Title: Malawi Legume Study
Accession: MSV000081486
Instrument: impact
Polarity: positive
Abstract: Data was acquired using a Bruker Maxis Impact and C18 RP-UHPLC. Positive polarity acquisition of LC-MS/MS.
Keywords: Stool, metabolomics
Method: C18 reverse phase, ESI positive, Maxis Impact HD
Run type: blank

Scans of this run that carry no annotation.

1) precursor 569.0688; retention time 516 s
81.031: 3635 / 106.966: 3523 / 117.091: 6934 / 140.152: 3069 / 147.009: 2954 / 158.963: 7388 / 175.119: 6250 / 176.137: 3296
184.881: 3408 / 184.896: 5566 / 198.121: 2954 / 215.143: 7500 / 233.164: 4773 / 249.879: 4773 / 282.282: 4431 / 283.281: 2842
284.291: 4319 / 284.797: 4092 / 295.874: 3296 / 295.894: 3296 / 311.291: 3296 / 337.108: 2954 / 389.197: 2954 / 431.144: 4546
452.943: 3296 / 511.772: 3408 / 524.128: 3069 / 564.386: 3069 / 565.567: 3296 / 566.571: 10000 / 567.364: 3069 / 567.411: 6362
567.497: 3750

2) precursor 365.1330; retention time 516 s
90.976: 221 / 93.034: 276 / 124.037: 254 / 145.026: 254 / 158.965: 1072 / 164.071: 265 / 170.035: 177 / 176.973: 254
180.181: 276 / 184.887: 641 / 203.046: 199 / 216.001: 287 / 226.944: 199 / 227.967: 188 / 237.109: 276 / 247.072: 221
252.878: 398 / 253.879: 287 / 263.187: 199 / 296.919: 309 / 297.130: 177 / 297.156: 221 / 298.972: 177 / 309.152: 177
325.210: 232 / 325.804: 342 / 328.221: 210 / 347.293: 342 / 363.171: 298 / 363.220: 177 / 365.137: 10000

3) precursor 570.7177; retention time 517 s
81.032: 576 / 89.060: 544 / 117.088: 252 / 176.135: 300 / 184.894: 300 / 186.123: 978 / 187.119: 292 / 191.015: 323
192.775: 252 / 244.160: 371 / 247.829: 607 / 248.136: 331 / 293.944: 339 / 325.220: 331 / 336.934: 260 / 409.783: 237
429.283: 237 / 432.982: 300 / 458.288: 252 / 524.237: 276 / 531.477: 276 / 555.911: 371 / 563.377: 347 / 568.570: 308
570.721: 10000

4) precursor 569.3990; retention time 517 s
87.043: 3489 / 117.088: 4419 / 159.188: 3721 / 176.137: 6162 / 177.110: 3257 / 186.128: 10000 / 215.142: 4070 / 226.956: 3489
233.170: 3372 / 270.961: 4070 / 273.188: 9185 / 305.877: 5234 / 307.160: 4651 / 311.311: 5000 / 313.207: 3953 / 317.814: 3257
342.223: 3257 / 346.816: 4534 / 371.239: 3257 / 380.258: 3604 / 401.321: 4070 / 405.100: 3257 / 440.865: 4187 / 565.662: 4187
566.566: 3721 / 567.206: 3489 / 567.366: 4651

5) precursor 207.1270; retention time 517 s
84.044: 1025 / 124.089: 1956 / 137.091: 994 / 146.071: 897 / 148.087: 2468 / 148.106: 897 / 149.991: 833 / 150.065: 961
162.000: 673 / 163.109: 737 / 165.081: 545 / 165.111: 4680 / 166.121: 1250 / 167.074: 865 / 167.103: 1089 / 168.082: 673
189.113: 737 / 191.092: 1443 / 207.124: 10000

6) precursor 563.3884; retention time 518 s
81.031: 897 / 115.076: 840 / 117.090: 1316 / 168.035: 897 / 175.130: 2017 / 184.888: 2913 / 185.883: 897 / 186.123: 1344
212.993: 1036 / 215.144: 784 / 226.949: 1316 / 233.173: 812 / 242.844: 897 / 258.010: 1064 / 282.242: 897 / 282.279: 2297
283.292: 1036 / 284.802: 897 / 291.215: 1597 / 302.208: 1737 / 310.293: 980 / 325.987: 897 / 327.335: 1177 / 362.921: 1625
365.138: 784 / 369.163: 1008 / 429.271: 1149 / 429.794: 897 / 437.288: 897 / 457.290: 924 / 483.413: 812 / 493.855: 980
560.384: 1960 / 560.527: 897 / 561.328: 10000 / 563.390: 2632

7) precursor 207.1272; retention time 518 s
80.946: 1269 / 83.060: 976 / 117.071: 927 / 125.061: 1170 / 138.069: 1317 / 147.087: 1122 / 148.086: 3416 / 150.053: 1170
150.067: 1561 / 161.108: 927 / 162.101: 829 / 165.114: 10000 / 166.092: 2878

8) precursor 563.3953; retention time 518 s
115.076: 1162 / 117.092: 3242 / 152.968: 917 / 175.136: 1406 / 176.998: 917 / 184.886: 887 / 186.117: 1774 / 242.863: 856
244.169: 1835 / 281.294: 978 / 282.202: 917 / 282.286: 3088 / 299.299: 1467 / 300.293: 917 / 302.868: 978 / 310.291: 1284
310.324: 1591 / 317.862: 948 / 327.340: 1345 / 347.231: 1071 / 359.975: 856 / 369.784: 856 / 395.194: 917 / 409.235: 856
429.292: 978 / 480.984: 887 / 487.827: 826 / 501.322: 1101 / 513.369: 948 / 515.327: 948 / 516.320: 1193 / 526.854: 1040
560.370: 1926 / 560.530: 3210 / 561.322: 10000 / 561.366: 2874

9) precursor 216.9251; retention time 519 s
80.947: 10000 / 90.983: 5764 / 133.076: 3059 / 135.082: 3059 / 135.927: 2000 / 157.075: 2234 / 175.114: 4939

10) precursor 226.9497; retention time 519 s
90.977: 10000 / 91.976: 436 / 102.955: 471 / 105.029: 401 / 113.063: 454 / 119.977: 524 / 144.962: 436 / 157.981: 436
158.940: 297 / 158.964: 2600 / 158.996: 524 / 159.965: 297 / 161.969: 279 / 172.093: 611 / 173.073: 401 / 179.974: 367
209.154: 367

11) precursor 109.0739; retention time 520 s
86.506: 591 / 95.510: 551 / 97.515: 610 / 98.512: 1161 / 99.510: 709 / 109.076: 10000

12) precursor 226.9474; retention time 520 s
90.955: 721 / 90.976: 10000 / 97.102: 961 / 108.979: 540 / 117.981: 901 / 132.052: 630 / 148.093: 751 / 158.969: 2822
164.967: 571 / 179.066: 540 / 179.980: 540 / 184.024: 901 / 209.123: 721 / 211.127: 691

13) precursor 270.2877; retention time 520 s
85.103: 3609 / 124.092: 2681 / 139.075: 2681 / 142.955: 2888 / 145.024: 3402 / 148.077: 2475 / 150.105: 2268 / 161.079: 2888
163.014: 4434 / 172.011: 2475 / 172.085: 2268 / 184.887: 2681 / 188.115: 2372 / 201.115: 1650 / 211.042: 2577 / 212.106: 3300
230.139: 10000 / 231.130: 1754 / 235.203: 2577 / 243.144: 2063 / 264.987: 2681

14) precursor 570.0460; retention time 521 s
81.030: 5591 / 83.034: 4086 / 107.970: 3225 / 117.088: 6882 / 175.131: 3548 / 184.893: 10000 / 186.125: 4945 / 200.948: 4086
226.952: 3657 / 244.176: 6449 / 248.164: 3225 / 267.169: 3334 / 287.201: 3657 / 292.218: 5378 / 294.932: 3118 / 295.883: 5268
302.221: 4300 / 310.303: 3010 / 311.210: 3010 / 329.191: 3118 / 389.249: 6236 / 402.807: 3010 / 409.275: 3870 / 465.265: 3441
544.345: 3334 / 567.525: 3010 / 570.041: 9677

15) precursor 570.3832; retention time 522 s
108.082: 1977 / 117.092: 4803 / 168.044: 2542 / 169.032: 1865 / 184.888: 3108 / 186.123: 2600 / 191.061: 2826 / 215.154: 1808
255.166: 1638 / 266.290: 1638 / 319.117: 1752 / 330.916: 2090 / 346.789: 2542 / 384.255: 2204 / 445.291: 3165 / 456.777: 2034
496.333: 2034 / 523.778: 1752 / 525.799: 2542 / 568.400: 1808 / 568.450: 1696 / 568.562: 2430 / 570.377: 10000

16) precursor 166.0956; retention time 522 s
79.056: 189 / 81.042: 130 / 83.914: 219 / 84.043: 154 / 84.082: 248 / 86.037: 124 / 87.044: 118 / 109.039: 124
110.068: 95 / 121.074: 165 / 123.096: 159 / 123.934: 124 / 124.087: 7720 / 125.089: 1388 / 126.014: 189 / 136.100: 177
148.077: 219 / 149.048: 106 / 150.062: 183 / 151.100: 106 / 166.098: 10000

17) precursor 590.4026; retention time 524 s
81.033: 914 / 100.083: 465 / 101.077: 561 / 175.135: 721 / 184.889: 865 / 192.075: 433 / 196.093: 433 / 221.153: 497
226.958: 449 / 228.817: 545 / 247.829: 1122 / 255.149: 513 / 260.859: 433 / 279.108: 433 / 309.329: 945 / 310.300: 433
315.146: 449 / 329.004: 529 / 337.107: 737 / 343.767: 433 / 358.899: 433 / 400.261: 513 / 403.796: 657 / 477.987: 481
504.996: 561 / 505.338: 529 / 531.378: 705 / 554.964: 593 / 587.438: 1074 / 587.494: 529 / 587.549: 10000 / 588.392: 897
588.553: 5962 / 588.826: 897 / 588.900: 673 / 590.402: 4680

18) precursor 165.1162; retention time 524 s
83.058: 302 / 84.044: 954 / 97.077: 302 / 107.058: 1244 / 108.009: 435 / 122.071: 266 / 123.093: 362 / 124.087: 10000
125.065: 459 / 125.094: 302 / 138.103: 229 / 148.085: 737 / 149.075: 302

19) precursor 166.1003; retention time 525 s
81.042: 290 / 83.062: 260 / 84.043: 193 / 85.037: 290 / 97.074: 208 / 107.065: 283 / 121.074: 216 / 123.079: 208
124.087: 9507 / 125.075: 833 / 126.065: 312 / 126.093: 179 / 139.982: 171 / 141.057: 253 / 148.085: 923 / 149.088: 134
150.069: 193 / 150.094: 149 / 166.099: 10000

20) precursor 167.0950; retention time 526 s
81.045: 233 / 81.069: 294 / 83.057: 294 / 85.039: 466 / 108.010: 405 / 109.076: 245 / 113.049: 405 / 123.067: 294
123.864: 343 / 124.087: 10000 / 125.081: 1422 / 126.086: 306 / 149.072: 282 / 149.092: 270 / 150.066: 588 / 150.094: 196
151.007: 319

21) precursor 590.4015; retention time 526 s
80.947: 257 / 81.032: 1102 / 99.085: 297 / 117.092: 1285 / 175.134: 937 / 184.890: 446 / 186.125: 1359 / 197.114: 274
215.146: 891 / 226.954: 280 / 244.160: 383 / 247.837: 406 / 273.188: 303 / 282.194: 263 / 294.881: 263 / 307.955: 268
309.321: 303 / 544.516: 257 / 587.547: 6802 / 588.378: 377 / 588.477: 285 / 588.554: 2170 / 588.753: 308 / 588.893: 303
590.401: 10000

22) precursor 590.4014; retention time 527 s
81.032: 613 / 101.095: 297 / 117.092: 364 / 175.133: 849 / 185.891: 384 / 186.128: 1092 / 233.175: 586 / 244.165: 404
247.831: 418 / 252.876: 377 / 267.178: 714 / 273.184: 546 / 302.214: 364 / 310.316: 324 / 320.865: 512 / 352.796: 337
352.901: 330 / 429.276: 283 / 456.836: 451 / 543.054: 283 / 554.251: 310 / 587.552: 9544 / 588.395: 303 / 588.553: 5580
590.401: 10000

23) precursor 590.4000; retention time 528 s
99.081: 278 / 117.090: 222 / 157.102: 227 / 175.135: 477 / 184.896: 616 / 186.122: 1199 / 215.143: 403 / 233.173: 334
244.168: 542 / 273.185: 306 / 291.855: 232 / 310.312: 213 / 331.217: 264 / 447.308: 255 / 456.845: 213 / 587.458: 278
587.551: 10000 / 588.412: 222 / 588.474: 232 / 588.554: 3623 / 590.404: 9678

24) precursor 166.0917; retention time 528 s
80.939: 185 / 83.058: 217 / 84.046: 272 / 85.041: 315 / 121.096: 217 / 122.057: 261 / 123.046: 315 / 123.077: 272
124.087: 10000 / 125.051: 380 / 125.077: 1173 / 137.048: 239 / 137.103: 185 / 148.085: 804 / 149.073: 206 / 151.008: 282

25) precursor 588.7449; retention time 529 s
81.033: 3615 / 117.090: 2570 / 175.135: 4740 / 184.887: 2449 / 186.125: 6828 / 215.144: 10000 / 233.176: 3694 / 244.166: 3733
247.831: 7507 / 252.876: 2689 / 267.177: 4899 / 273.189: 4938 / 291.213: 2650 / 302.208: 2529 / 380.240: 2289 / 389.257: 3454
429.286: 2449 / 505.334: 3493 / 563.380: 2328

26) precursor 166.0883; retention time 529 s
83.060: 204 / 84.042: 310 / 107.059: 407 / 107.967: 221 / 108.081: 204 / 123.054: 186 / 123.843: 186 / 124.064: 230
124.087: 10000 / 125.080: 797 / 125.107: 213 / 130.910: 390 / 148.056: 168 / 148.088: 1072 / 149.090: 221 / 150.056: 310
150.073: 266

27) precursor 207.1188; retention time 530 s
79.002: 1620 / 80.951: 1973 / 83.061: 3169 / 103.951: 1691 / 124.086: 5917 / 126.081: 2324 / 133.100: 1127 / 135.000: 1268
148.084: 6550 / 149.093: 1831 / 150.065: 2183 / 151.060: 1831 / 164.123: 1479 / 165.113: 10000 / 166.110: 3662 / 167.099: 2183
189.116: 1479

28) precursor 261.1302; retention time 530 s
137.052: 328 / 148.003: 475 / 176.103: 402 / 177.073: 310 / 185.085: 547 / 192.092: 310 / 196.988: 475 / 205.100: 547
217.124: 365 / 257.896: 420 / 261.130: 10000

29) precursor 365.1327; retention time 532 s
82.944: 223 / 90.977: 1049 / 102.092: 302 / 153.052: 262 / 158.964: 367 / 160.966: 380 / 162.998: 210 / 168.036: 577
169.080: 341 / 189.046: 223 / 195.050: 262 / 197.973: 288 / 226.951: 1586 / 252.870: 223 / 267.125: 302 / 295.151: 249
348.183: 432 / 365.138: 10000

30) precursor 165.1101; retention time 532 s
81.042: 209 / 83.063: 385 / 97.080: 285 / 99.051: 218 / 107.054: 460 / 108.006: 226 / 108.064: 234 / 123.063: 234
123.088: 527 / 124.058: 134 / 124.086: 10000 / 125.071: 1448 / 147.122: 209 / 148.042: 151 / 148.084: 778 / 149.067: 209
165.110: 2920

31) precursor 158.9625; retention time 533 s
78.029: 712 / 90.977: 10000 / 115.957: 969 / 117.970: 912 / 118.963: 656 / 133.997: 684

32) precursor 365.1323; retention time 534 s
80.951: 2679 / 82.941: 3607 / 90.976: 4327 / 148.008: 2164 / 148.049: 1855 / 158.964: 9583 / 165.014: 1649 / 177.084: 2783
184.884: 4432 / 184.981: 3401 / 219.098: 2164 / 226.952: 10000 / 228.871: 1855 / 235.117: 2371 / 252.874: 2061 / 307.152: 2371
328.112: 2679 / 347.210: 2061 / 363.161: 2164 / 363.222: 2783 / 363.387: 2679

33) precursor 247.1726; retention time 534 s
80.948: 602 / 91.963: 486 / 123.097: 359 / 124.053: 294 / 124.086: 10000 / 125.090: 486 / 148.083: 563 / 149.092: 384
161.110: 307 / 161.960: 371 / 165.111: 397 / 173.092: 307 / 178.094: 294 / 187.095: 269 / 187.116: 256 / 188.088: 243
189.112: 1075 / 192.103: 230 / 206.142: 1267 / 207.143: 243 / 212.877: 423 / 245.147: 320

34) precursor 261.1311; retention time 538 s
80.948: 545 / 90.975: 1254 / 126.028: 654 / 137.093: 463 / 201.122: 518 / 205.111: 763 / 206.113: 709 / 217.122: 654
219.131: 518 / 227.153: 817 / 235.167: 899 / 243.113: 627 / 244.906: 627 / 259.132: 599 / 261.130: 10000

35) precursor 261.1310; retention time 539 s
91.982: 731 / 133.075: 618 / 133.102: 506 / 179.156: 450 / 203.125: 759 / 204.057: 787 / 212.108: 534 / 261.134: 10000

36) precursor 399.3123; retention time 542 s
90.977: 457 / 120.987: 387 / 147.015: 263 / 147.044: 332 / 147.999: 387 / 162.996: 332 / 184.890: 1134 / 197.075: 304
205.109: 249 / 205.961: 277 / 209.121: 359 / 213.983: 277 / 223.997: 235 / 226.944: 304 / 233.028: 747 / 233.136: 277
253.181: 415 / 255.027: 291 / 263.150: 277 / 284.812: 899 / 295.849: 415 / 303.823: 221 / 318.160: 359 / 329.917: 332
331.224: 291 / 341.128: 277 / 343.229: 359 / 353.022: 277 / 353.230: 277 / 369.861: 249 / 379.148: 263 / 397.221: 277
397.258: 443 / 397.288: 1024 / 397.328: 249 / 399.310: 10000

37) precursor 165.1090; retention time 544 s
83.061: 358 / 107.061: 584 / 108.063: 377 / 109.076: 235 / 124.017: 301 / 124.086: 10000 / 125.087: 1309 / 138.064: 226
148.085: 1328 / 149.083: 386

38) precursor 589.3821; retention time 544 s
80.945: 321 / 81.027: 440 / 87.043: 336 / 108.081: 201 / 145.088: 216 / 175.124: 276 / 184.889: 283 / 195.013: 254
195.968: 194 / 200.115: 283 / 226.950: 328 / 233.033: 209 / 235.963: 306 / 284.920: 224 / 285.815: 358 / 317.880: 216
320.936: 194 / 327.176: 201 / 337.109: 276 / 352.801: 425 / 408.943: 239 / 417.248: 194 / 422.039: 254 / 445.161: 246
450.257: 246 / 457.331: 239 / 475.295: 313 / 494.869: 201 / 494.898: 276 / 496.892: 246 / 531.988: 343 / 574.356: 261
586.528: 216 / 587.243: 239 / 587.547: 10000 / 589.380: 1283

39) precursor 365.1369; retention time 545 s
90.976: 1349 / 158.967: 1515 / 163.001: 249 / 163.998: 249 / 167.020: 280 / 170.031: 280 / 183.103: 208 / 184.888: 394
226.094: 218 / 226.905: 249 / 226.948: 1494 / 228.959: 208 / 237.111: 311 / 239.050: 166 / 242.846: 270 / 243.095: 239
252.878: 322 / 263.075: 259 / 266.125: 218 / 280.074: 259 / 291.198: 280 / 302.822: 187 / 307.153: 208 / 319.073: 176
346.136: 208 / 349.305: 270 / 363.168: 342 / 365.136: 10000

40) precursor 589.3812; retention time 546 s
133.086: 213 / 168.045: 198 / 184.890: 434 / 192.921: 206 / 216.924: 297 / 226.950: 251 / 229.147: 206 / 250.118: 183
252.869: 251 / 260.954: 221 / 263.961: 381 / 278.070: 183 / 284.813: 304 / 296.878: 251 / 319.762: 236 / 325.249: 213
327.070: 244 / 337.106: 251 / 365.079: 251 / 379.283: 183 / 389.910: 198 / 417.250: 206 / 420.317: 198 / 453.290: 198
478.986: 198 / 483.266: 198 / 494.899: 578 / 499.969: 198 / 521.838: 183 / 532.707: 183 / 537.002: 183 / 559.026: 411
584.252: 228 / 586.417: 213 / 587.479: 609 / 587.552: 10000
